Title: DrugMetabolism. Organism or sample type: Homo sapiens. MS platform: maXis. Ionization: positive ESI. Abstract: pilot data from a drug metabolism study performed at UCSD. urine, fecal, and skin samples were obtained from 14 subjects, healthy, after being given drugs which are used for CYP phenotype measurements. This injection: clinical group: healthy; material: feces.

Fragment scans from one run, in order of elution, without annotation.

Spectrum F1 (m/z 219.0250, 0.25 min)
105.0324 / 265; 128.9991 / 287; 148.0592 / 661; 174.1107 / 382; 182.9953 / 338; 191.0344 / 411; 200.1021 / 382; 200.1284 / 478; 202.0796 / 279; 219.0273 / 999

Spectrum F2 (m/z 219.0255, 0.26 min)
101.0493 / 505; 114.0633 / 356; 118.0822 / 379; 148.0593 / 758; 154.9348 / 299; 160.0550 / 391; 175.0229 / 322; 188.0938 / 310; 200.1260 / 999; 202.1080 / 322

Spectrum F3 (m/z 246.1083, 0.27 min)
86.0924 / 60; 128.0652 / 53; 153.0610 / 50; 158.0709 / 52; 180.0836 / 52; 184.0798 / 58; 190.0149 / 52; 199.1169 / 53; 221.9889 / 48; 246.1069 / 999

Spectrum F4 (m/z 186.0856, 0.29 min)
97.0261 / 92; 139.0825 / 128; 140.0850 / 62; 146.0299 / 73; 154.9429 / 60; 163.0443 / 71; 168.0652 / 84; 176.0136 / 65; 183.0304 / 65; 186.0843 / 999

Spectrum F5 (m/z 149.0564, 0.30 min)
84.0401 / 486; 88.0352 / 57; 102.0502 / 297; 103.0545 / 34; 104.0471 / 67; 105.0270 / 72; 107.0008 / 44; 130.0466 / 579; 131.0507 / 57; 149.0575 / 999

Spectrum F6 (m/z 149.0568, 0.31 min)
84.0382 / 142; 102.0509 / 274; 105.0311 / 117; 106.9744 / 30; 130.0466 / 360; 131.0515 / 73; 131.0871 / 33; 134.0189 / 33; 137.0211 / 38; 149.0572 / 999

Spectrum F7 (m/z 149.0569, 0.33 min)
84.0410 / 108; 88.0305 / 44; 102.0452 / 51; 104.0472 / 54; 105.0294 / 104; 121.0294 / 38; 124.0522 / 36; 130.0484 / 148; 133.0320 / 49; 149.0565 / 999

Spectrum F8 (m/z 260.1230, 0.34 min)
167.0136 / 73; 177.0867 / 50; 181.0887 / 43; 200.1038 / 87; 215.1048 / 54; 226.1032 / 78; 232.0651 / 43; 242.1198 / 54; 244.1169 / 221; 260.1235 / 999

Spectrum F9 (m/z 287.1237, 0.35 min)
85.0244 / 99; 156.0529 / 146; 174.0727 / 314; 175.0765 / 129; 182.9965 / 122; 210.0741 / 142; 244.0977 / 103; 251.9891 / 129; 269.1142 / 146; 287.1222 / 999

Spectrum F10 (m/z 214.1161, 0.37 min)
113.9591 / 118; 119.0156 / 108; 166.0522 / 128; 168.0682 / 138; 170.0490 / 101; 178.1203 / 91; 184.0714 / 128; 190.0322 / 141; 196.1030 / 286; 214.1178 / 999

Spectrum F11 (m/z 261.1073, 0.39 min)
107.1188 / 250; 147.0722 / 480; 170.0833 / 240; 207.0147 / 240; 214.0722 / 231; 214.9915 / 259; 236.9678 / 317; 237.0092 / 336; 242.1324 / 250; 261.1052 / 999

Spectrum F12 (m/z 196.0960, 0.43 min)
96.0415 / 119; 101.0554 / 143; 133.0418 / 54; 133.0804 / 70; 150.0531 / 101; 172.9479 / 119; 179.0663 / 54; 188.9257 / 77; 190.9832 / 51; 196.0937 / 999

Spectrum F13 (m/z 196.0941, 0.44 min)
96.0161 / 72; 96.0403 / 150; 98.9794 / 96; 101.0480 / 57; 139.0807 / 66; 152.0811 / 64; 172.9470 / 84; 186.0221 / 59; 194.0719 / 59; 196.0954 / 999

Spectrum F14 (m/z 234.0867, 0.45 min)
121.0195 / 381; 127.0485 / 526; 128.1083 / 355; 140.0430 / 999; 140.9808 / 342; 161.0779 / 381; 164.9440 / 434; 168.0639 / 342; 174.9462 / 368; 199.0588 / 855

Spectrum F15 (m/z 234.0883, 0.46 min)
127.0454 / 715; 133.0481 / 330; 140.0429 / 999; 153.0560 / 302; 154.9352 / 247; 163.0848 / 522; 189.0646 / 834; 201.9169 / 257; 204.0646 / 284; 217.0567 / 266

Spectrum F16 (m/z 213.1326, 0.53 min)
87.0381 / 76; 128.9565 / 86; 150.0576 / 155; 150.0966 / 84; 172.9853 / 74; 194.0931 / 118; 195.0903 / 84; 197.0809 / 101; 205.1248 / 93; 213.1341 / 999

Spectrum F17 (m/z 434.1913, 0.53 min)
135.9686 / 77; 146.0255 / 74; 200.0838 / 77; 202.0673 / 91; 272.0625 / 74; 337.1041 / 86; 346.9995 / 114; 374.1215 / 80; 392.2011 / 88; 434.1905 / 999

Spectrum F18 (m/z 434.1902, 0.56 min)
169.0871 / 238; 201.0682 / 153; 264.1393 / 134; 291.1914 / 82; 301.1054 / 79; 337.0800 / 89; 349.0961 / 89; 374.0653 / 95; 393.1811 / 86; 434.1903 / 999

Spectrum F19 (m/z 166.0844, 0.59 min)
84.9549 / 235; 102.9635 / 64; 103.0459 / 54; 107.0447 / 115; 120.0776 / 999; 136.9359 / 74; 143.9900 / 56; 149.0607 / 79; 163.0235 / 61; 166.0844 / 560

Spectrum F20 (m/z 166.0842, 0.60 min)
81.0294 / 73; 105.0295 / 181; 120.0772 / 999; 120.1044 / 81; 125.9827 / 122; 145.0152 / 59; 149.0568 / 57; 152.0351 / 54; 156.0887 / 73; 166.0818 / 510

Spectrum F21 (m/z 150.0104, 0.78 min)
84.9551 / 542; 105.0301 / 999; 150.0139 / 489

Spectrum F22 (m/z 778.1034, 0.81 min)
118.0804 / 66; 157.0795 / 999; 158.0832 / 212; 242.1050 / 59; 337.1038 / 161; 478.7786 / 84; 537.8723 / 54; 550.8761 / 74; 565.4010 / 59; 685.9051 / 110

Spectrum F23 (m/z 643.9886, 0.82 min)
270.1053 / 999; 334.0926 / 808; 352.1408 / 595; 353.8991 / 531; 450.4710 / 531; 451.0168 / 510; 461.0192 / 510; 497.1463 / 638; 523.3717 / 553; 640.9667 / 574

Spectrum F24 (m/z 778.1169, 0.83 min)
157.0822 / 999; 158.0804 / 103; 481.4682 / 85; 482.9337 / 56; 497.7736 / 53; 642.7449 / 62; 644.0013 / 150; 675.5112 / 79; 684.8237 / 62; 717.9624 / 56

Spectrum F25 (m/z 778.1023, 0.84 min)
157.0800 / 999; 158.0834 / 569; 421.9143 / 113; 521.0097 / 81; 522.8638 / 65; 571.8026 / 110; 573.8680 / 78; 611.4157 / 71; 640.5361 / 78; 776.2988 / 71

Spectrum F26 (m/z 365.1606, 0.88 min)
154.9374 / 339; 232.9315 / 321; 233.0758 / 999; 245.9955 / 622; 269.0127 / 528; 287.0477 / 415; 288.0712 / 377; 294.8848 / 490; 300.9839 / 321; 363.2494 / 321

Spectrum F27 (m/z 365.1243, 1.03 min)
175.1093 / 648; 213.0512 / 837; 233.0746 / 702; 282.9466 / 972; 288.0795 / 702; 293.1598 / 648; 302.8863 / 702; 318.1182 / 999; 344.9169 / 675; 348.1077 / 648

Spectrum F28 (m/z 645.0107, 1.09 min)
338.1024 / 965; 365.1360 / 827; 419.0796 / 689; 456.9524 / 689; 464.9980 / 654; 466.0521 / 758; 551.9613 / 965; 554.9911 / 723; 602.0298 / 827; 616.8672 / 999

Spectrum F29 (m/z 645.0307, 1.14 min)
156.1086 / 699; 163.0505 / 865; 290.8710 / 633; 339.3354 / 533; 379.7784 / 799; 401.0979 / 733; 414.7828 / 733; 453.0390 / 599; 524.8836 / 633; 611.7253 / 999

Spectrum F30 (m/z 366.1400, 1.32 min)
181.0269 / 649; 213.1192 / 999; 284.8499 / 474; 330.9118 / 549; 338.8157 / 449; 345.8712 / 449
